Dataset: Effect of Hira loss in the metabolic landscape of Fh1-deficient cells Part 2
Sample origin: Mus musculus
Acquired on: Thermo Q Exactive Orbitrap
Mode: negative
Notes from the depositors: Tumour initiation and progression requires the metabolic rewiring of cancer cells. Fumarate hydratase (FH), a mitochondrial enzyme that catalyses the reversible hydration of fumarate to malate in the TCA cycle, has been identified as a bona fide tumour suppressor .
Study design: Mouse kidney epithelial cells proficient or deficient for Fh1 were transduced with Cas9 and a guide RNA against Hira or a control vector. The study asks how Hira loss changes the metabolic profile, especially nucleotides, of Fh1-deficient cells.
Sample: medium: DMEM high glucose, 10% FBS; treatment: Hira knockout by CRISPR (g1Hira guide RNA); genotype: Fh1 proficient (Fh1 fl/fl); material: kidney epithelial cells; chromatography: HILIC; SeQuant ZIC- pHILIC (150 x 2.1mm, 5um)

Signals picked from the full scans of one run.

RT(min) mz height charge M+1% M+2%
10.11 78.919 1.1e5 - - -
10.13 206.047 1.2e5 - - -
10.13 219.164 1.1e5 - - -
10.13 172.958 1.0e5 - - -
10.13 274.021 7.5e4 - - -
10.13 146.013 7.3e4 - - -
10.15 100.986 2.5e5 - - -
10.15 194.906 1.1e5 - - -
10.15 166.041 8.0e4 - - -
10.17 276.064 3.2e5 - - -
10.17 334.106 1.8e5 - - -
10.17 331.072 1.6e5 - - -
10.17 487.152 1.4e5 - - -
10.17 207.036 8.8e4 - - -
10.17 211.061 8.3e4 - - -
10.20 325.126 5.3e5 1 13 -
10.20 322.114 4.6e5 1 11 -
10.20 239.129 9.8e4 - - -
10.20 444.115 8.5e4 - - -
10.20 158.046 7.9e4 - - -
10.20 237.092 7.5e4 - - -
10.22 300.132 5.3e5 - - -
10.22 125.036 3.9e5 - - -
10.22 319.027 3.9e5 - - -
10.22 327.141 2.3e5 - - -
10.22 176.056 1.7e5 - - -
10.22 457.168 1.5e5 - - -
10.22 379.131 1.5e5 - - -
10.22 735.289 1.3e5 - - -
10.22 245.078 1.2e5 - - -
10.22 292.059 1.1e5 - - -
10.22 230.040 9.7e4 - - -
10.22 504.146 8.7e4 - - -
10.22 153.092 7.6e4 - - -
10.22 547.183 7.1e4 - - -
10.24 692.253 2.8e5 - - -
10.24 241.012 2.5e5 - - -
10.24 567.238 2.2e5 - - -
10.24 525.204 1.5e5 - - -
10.24 402.165 1.5e5 - - -
10.24 185.118 1.1e5 - - -
10.24 194.046 7.6e4 - - -
10.26 101.072 9.6e5 - - -
10.26 314.115 5.3e5 1 25 -
10.26 385.147 2.6e5 - - -
10.26 336.095 2.5e5 - - -
10.26 239.077 8.5e4 - - -
10.28 475.148 2.2e5 - - -
10.28 71.014 1.2e5 - - -
10.28 170.028 1.0e5 - - -
10.30 93.019 1.9e5 - - -
10.30 272.089 1.6e5 - - -
10.30 203.021 1.2e5 - - -
10.32 145.111 7.5e5 - - -
10.32 145.014 7.4e5 - - -
10.32 97.041 2.7e5 - - -
10.32 607.228 2.7e5 - - -
10.32 318.077 1.8e5 - - -
10.32 71.013 1.3e5 - - -
10.32 292.127 8.0e4 - - -
10.32 106.017 7.0e4 - - -
10.34 243.039 8.8e5 - - -
10.34 145.077 8.1e5 - - -
10.34 84.009 7.8e5 - - -
10.34 145.073 7.2e5 - - -
10.34 145.048 6.4e5 - - -
10.34 403.556 5.8e5 2 39 -
10.34 329.087 3.9e5 - - -
10.34 133.087 2.5e5 - - -
10.34 229.044 1.7e5 - - -
10.34 149.097 1.7e5 - - -
10.34 200.997 1.4e5 - - -
10.36 109.041 4.7e5 - - -
10.36 808.120 4.7e5 1 41 -
10.36 188.068 4.5e5 - - -
10.36 307.115 3.2e5 - - -
10.36 115.921 3.1e5 - - -
10.36 221.182 2.6e5 - - -
10.36 230.022 1.9e5 - - -
10.36 82.030 1.8e5 - - -
10.36 143.046 1.5e5 - - -
10.36 228.099 1.5e5 - - -
10.36 181.038 1.5e5 - - -
10.36 627.222 1.3e5 - - -
10.36 126.020 1.3e5 - - -
10.36 244.987 1.3e5 - - -
10.38 481.165 9.2e5 - - -
10.38 145.075 4.4e5 - - -
10.38 459.170 4.1e5 - - -
10.38 308.058 4.0e5 - - -
10.38 128.048 2.3e5 - - -
10.38 110.025 2.0e5 - - -
10.38 509.100 1.5e5 - - -
10.38 293.136 1.4e5 - - -
10.38 127.045 1.1e5 - - -
10.40 126.056 1.0e5 - - -
10.42 248.033 5.3e5 - - -
10.42 91.040 3.4e5 - - -
10.42 127.015 2.2e5 - - -
10.42 365.136 1.7e5 - - -
10.42 145.123 1.6e5 - - -
10.42 239.129 9.5e4 - - -
10.44 265.021 6.5e5 - - -
10.44 100.041 1.6e5 - - -
10.44 169.123 9.9e4 - - -
10.44 182.987 9.8e4 - - -
10.44 299.025 9.4e4 - - -
10.44 460.172 8.5e4 - - -
10.44 111.045 7.7e4 - - -
10.47 487.179 9.6e5 1 24 -
10.47 524.201 7.8e5 - - -
10.47 113.036 7.7e5 - - -
10.47 114.020 5.6e5 - - -
10.47 87.009 4.7e5 - - -
10.47 277.115 4.2e5 - - -
10.47 341.109 3.6e5 - - -
10.47 193.035 2.3e5 - - -
10.47 649.216 2.0e5 - - -
10.47 482.167 1.5e5 - - -
10.47 188.104 1.4e5 - - -
10.47 644.161 1.0e5 - - -
10.47 208.058 9.3e4 - - -
10.47 105.056 7.0e4 - - -
10.49 102.056 8.7e5 1 6 -
10.49 311.100 1.6e5 - - -
10.49 197.055 1.4e5 - - -
10.49 342.134 1.3e5 - - -
10.49 164.072 1.3e5 - - -
10.49 95.025 1.3e5 - - -
10.49 467.149 1.2e5 - - -
10.49 127.040 1.1e5 - - -
10.49 510.186 8.0e4 - - -
10.49 183.103 7.8e4 - - -
10.49 860.305 7.7e4 - - -
10.49 497.138 7.1e4 - - -
10.51 299.097 4.6e5 - - -
10.51 433.072 2.6e5 - - -
10.51 476.109 2.2e5 - - -
10.51 223.028 1.1e5 - - -
10.51 473.163 9.0e4 - - -
10.53 96.009 4.3e5 - - -
10.53 383.194 1.5e5 - - -
10.53 139.023 7.8e4 - - -
10.55 322.114 1.6e5 - - -
10.55 230.039 1.1e5 - - -
10.55 101.057 7.1e4 - - -
10.57 335.095 2.2e5 - - -
10.57 173.082 8.1e4 - - -
10.59 319.027 5.4e5 - - -
10.59 102.064 5.3e5 - - -
10.59 187.098 7.2e4 - - -
10.59 271.037 7.2e4 - - -
10.59 381.204 7.0e4 - - -
10.59 365.150 7.0e4 - - -
10.61 166.029 9.8e4 - - -
10.63 334.106 2.9e5 - - -
10.63 74.025 2.5e5 - - -
10.63 207.036 1.7e5 - - -
10.63 206.047 1.2e5 - - -
10.63 90.971 8.8e4 - - -
10.65 170.102 8.8e4 - - -
10.65 96.977 8.5e4 - - -
10.65 250.037 7.5e4 - - -
10.68 117.019 7.3e5 - - -
10.68 172.958 1.2e5 - - -
10.68 199.098 8.9e4 - - -
10.68 377.143 8.1e4 - - -
10.68 142.917 7.1e4 - - -
10.70 164.035 3.2e5 - - -
10.70 686.101 2.0e5 - - -
10.70 244.119 1.9e5 - - -
10.70 215.093 1.8e5 - - -
10.70 174.077 1.1e5 - - -
10.70 368.038 1.1e5 - - -
10.70 557.145 1.0e5 - - -
10.70 244.171 8.0e4 - - -
10.70 174.947 7.0e4 - - -
10.70 149.061 6.9e4 - - -
10.72 239.140 7.1e5 - - -
10.72 309.110 5.7e5 1 16 -
10.72 293.176 5.4e5 1 20 -
10.72 321.131 4.8e5 1 17 -
10.72 278.001 3.6e5 - - -
10.72 238.109 3.5e5 1 18 -
10.72 404.189 3.3e5 1 24 -
10.72 194.906 3.1e5 - - -
10.72 241.145 2.6e5 - - -
10.72 329.124 2.6e5 1 20 -
10.72 159.066 2.0e5 - - -
10.72 216.088 1.8e5 - - -
10.72 187.061 1.8e5 - - -
10.72 264.109 1.5e5 - - -
10.72 293.080 1.5e5 - - -
10.72 243.088 1.4e5 - - -
10.72 175.061 1.4e5 - - -
10.72 227.093 1.3e5 - - -
10.72 302.056 1.1e5 - - -
10.72 211.061 1.1e5 - - -
10.72 200.174 8.3e4 - - -
10.72 307.167 8.1e4 - - -
10.72 404.105 7.8e4 - - -
10.72 260.129 7.7e4 - - -
10.72 259.057 7.6e4 - - -
10.72 141.075 7.5e4 - - -
10.74 285.135 7.1e5 1 15 -
10.74 147.030 5.9e5 - - -
10.74 231.060 4.6e5 - - -
10.74 116.929 4.3e5 - - -
10.74 284.099 4.0e5 - - -
10.74 305.099 3.7e5 - - -
10.74 286.060 3.7e5 - - -
10.74 139.007 3.4e5 - - -
10.74 315.124 2.8e5 - - -
10.74 156.067 2.8e5 - - -
10.74 286.115 2.4e5 - - -
10.74 78.919 2.2e5 - - -
10.74 242.104 2.1e5 - - -
10.74 189.077 2.0e5 - - -
10.74 183.082 1.9e5 - - -
10.74 331.072 1.8e5 - - -
10.74 434.136 1.6e5 - - -
10.74 310.130 1.5e5 - - -
10.74 154.037 1.5e5 - - -
10.74 331.556 1.4e5 - - -
10.74 135.030 1.4e5 - - -
10.74 170.082 1.3e5 - - -
10.74 303.145 1.2e5 - - -
10.74 873.191 1.0e5 - - -
10.74 223.994 1.0e5 - - -
10.74 426.036 1.0e5 - - -
10.74 144.028 8.6e4 - - -
10.74 333.060 8.4e4 - - -
10.74 386.183 8.3e4 - - -
10.74 262.145 7.8e4 - - -
10.74 99.926 7.8e4 - - -
10.74 396.166 7.5e4 - - -
10.74 95.976 7.2e4 - - -
10.74 307.034 7.2e4 - - -
10.74 808.172 7.0e4 - - -
10.74 203.056 6.9e4 - - -
10.76 188.093 4.7e5 - - -
10.76 72.009 4.3e5 - - -
10.76 157.051 4.2e5 - - -
10.76 217.064 3.3e5 - - -
10.76 209.078 2.4e5 - - -
10.76 80.917 2.2e5 - - -
10.76 277.050 2.2e5 - - -
10.76 215.056 2.2e5 - - -
10.76 446.152 2.1e5 - - -
10.76 539.147 2.1e5 - - -
10.76 173.045 2.0e5 - - -
10.76 421.158 1.8e5 - - -
10.76 201.077 1.6e5 - - -
10.76 214.071 1.4e5 - - -
10.76 111.009 1.3e5 - - -
10.76 226.109 1.3e5 - - -
10.76 265.148 1.2e5 - - -
10.76 105.032 1.2e5 - - -
10.76 216.067 1.2e5 - - -
10.76 202.012 1.2e5 - - -
10.76 444.199 1.2e5 - - -
10.76 455.084 1.1e5 - - -
10.76 359.122 9.7e4 - - -
10.76 102.020 9.4e4 - - -
10.76 760.080 9.3e4 - - -
10.76 202.072 9.1e4 - - -
10.76 166.023 9.0e4 - - -
10.76 185.046 8.7e4 - - -
10.76 199.072 8.0e4 - - -
10.78 653.141 5.9e5 1 28 -
10.78 243.028 2.9e5 - - -
10.78 767.146 1.5e5 - - -
10.78 189.041 1.4e5 - - -
10.78 96.960 1.3e5 - - -
10.78 240.144 1.2e5 - - -
10.78 103.015 1.0e5 - - -
10.78 431.091 1.0e5 - - -
10.78 229.072 9.3e4 - - -
10.78 684.085 8.8e4 - - -
10.80 102.056 9.2e5 - - -
10.80 76.521 5.6e5 - - -
10.80 404.054 5.5e5 1 14 -
10.80 304.061 5.0e5 - - -
10.80 306.128 4.4e5 - - -
10.80 288.067 3.2e5 - - -
10.80 324.095 1.7e5 - - -
10.80 122.033 1.5e5 - - -
10.80 92.026 1.2e5 - - -
10.80 152.002 1.2e5 - - -
10.80 124.040 8.1e4 - - -
10.80 261.055 7.8e4 - - -
10.82 73.030 8.4e5 - - -
10.82 305.045 6.8e5 - - -
10.82 386.003 5.3e5 - - -
10.82 388.001 4.5e5 - - -
10.82 321.088 3.1e5 - - -
10.82 143.046 1.3e5 - - -
10.82 326.125 1.0e5 - - -
10.82 403.061 9.8e4 - - -
10.82 254.061 8.3e4 - - -
10.82 170.046 8.2e4 - - -
10.82 550.113 8.1e4 - - -
10.84 245.078 5.0e5 - - -
10.84 406.002 3.5e5 - - -
10.84 123.902 2.3e5 - - -
10.84 824.250 2.2e5 - - -
10.84 478.081 1.1e5 - - -
10.84 246.062 9.9e4 - - -
10.84 322.072 9.7e4 - - -
10.84 245.103 8.7e4 - - -
10.84 73.569 7.6e4 - - -
10.84 73.570 7.6e4 - - -
10.86 148.050 1.8e5 - - -
10.86 228.099 1.5e5 - - -
10.86 262.087 1.4e5 - - -
10.86 518.168 1.2e5 - - -
10.86 129.541 1.1e5 - - -
10.86 135.541 1.0e5 - - -
10.86 177.034 9.6e4 - - -
10.86 185.057 8.3e4 - - -
10.88 306.091 5.5e5 - - -
10.88 121.041 2.7e5 - - -
10.88 306.116 1.8e5 - - -
10.88 223.134 1.3e5 - - -
10.88 338.067 1.2e5 - - -
10.90 109.041 2.4e5 - - -
10.90 141.092 2.3e5 - - -
10.90 86.025 2.2e5 - - -
10.90 343.995 1.8e5 - - -
10.90 306.219 1.5e5 - - -
10.90 210.089 1.3e5 - - -
10.90 145.997 1.2e5 - - -
10.90 135.971 1.0e5 - - -
10.90 188.963 9.3e4 - - -
10.92 129.056 4.2e5 - - -
10.92 274.105 3.4e5 - - -
10.92 418.070 3.1e5 - - -
10.92 225.099 2.5e5 - - -
10.92 146.093 2.3e5 - - -
10.92 128.029 1.3e5 - - -
10.92 825.252 1.1e5 - - -
10.92 146.013 1.1e5 - - -
10.95 117.019 7.6e5 - - -
10.95 809.157 5.0e5 1 33 -
10.95 517.165 4.2e5 - - -
10.95 245.971 2.6e5 - - -
10.95 543.115 2.1e5 - - -
10.95 112.986 1.4e5 - - -
10.95 153.092 1.1e5 - - -
10.97 168.028 8.7e5 - - -
10.97 110.985 6.4e5 - - -
10.97 295.094 4.3e5 - - -
10.97 306.133 3.1e5 - - -
10.97 361.102 3.0e5 - - -
10.97 258.039 3.0e5 - - -
10.97 383.084 2.4e5 - - -
10.97 257.078 2.3e5 - - -
10.99 129.020 4.5e5 - - -
10.99 74.991 2.3e5 - - -
11.01 244.023 2.9e5 - - -
11.01 636.147 2.7e5 - - -
11.01 88.004 2.2e5 - - -
11.01 185.118 1.6e5 - - -
11.01 426.036 1.4e5 - - -
11.01 125.900 1.2e5 - - -
11.01 129.032 7.7e4 - - -
11.03 146.036 7.0e5 - - -
11.03 475.113 6.0e5 1 25 -
11.03 221.182 2.7e5 - - -
11.03 260.024 2.7e5 - - -
11.03 116.035 2.5e5 - - -
11.03 497.094 2.4e5 - - -
11.03 248.078 2.2e5 - - -
11.03 335.076 2.1e5 - - -
11.03 245.033 1.1e5 - - -
11.05 98.025 8.3e5 - - -
11.05 96.009 4.3e5 - - -
11.05 91.040 4.2e5 - - -
11.05 307.115 3.1e5 - - -
11.05 337.063 2.0e5 - - -
11.05 539.147 1.5e5 - - -
11.05 124.122 1.5e5 - - -
11.05 137.024 1.3e5 - - -
11.05 657.125 1.3e5 - - -
11.05 637.141 1.1e5 - - -
11.05 249.055 9.0e4 - - -
11.05 170.082 8.7e4 - - -
11.07 488.163 7.5e5 1 20 -
11.07 554.178 3.5e5 - - -
11.07 187.072 2.7e5 - - -
11.07 267.072 2.6e5 - - -
11.07 538.147 2.0e5 - - -
11.07 232.060 1.8e5 - - -
11.07 78.959 1.6e5 - - -
11.07 144.067 1.5e5 - - -
11.07 329.062 1.3e5 - - -
11.07 102.020 1.0e5 - - -
11.07 170.046 7.9e4 - - -
11.07 266.005 7.4e4 - - -
11.09 85.030 5.7e5 - - -
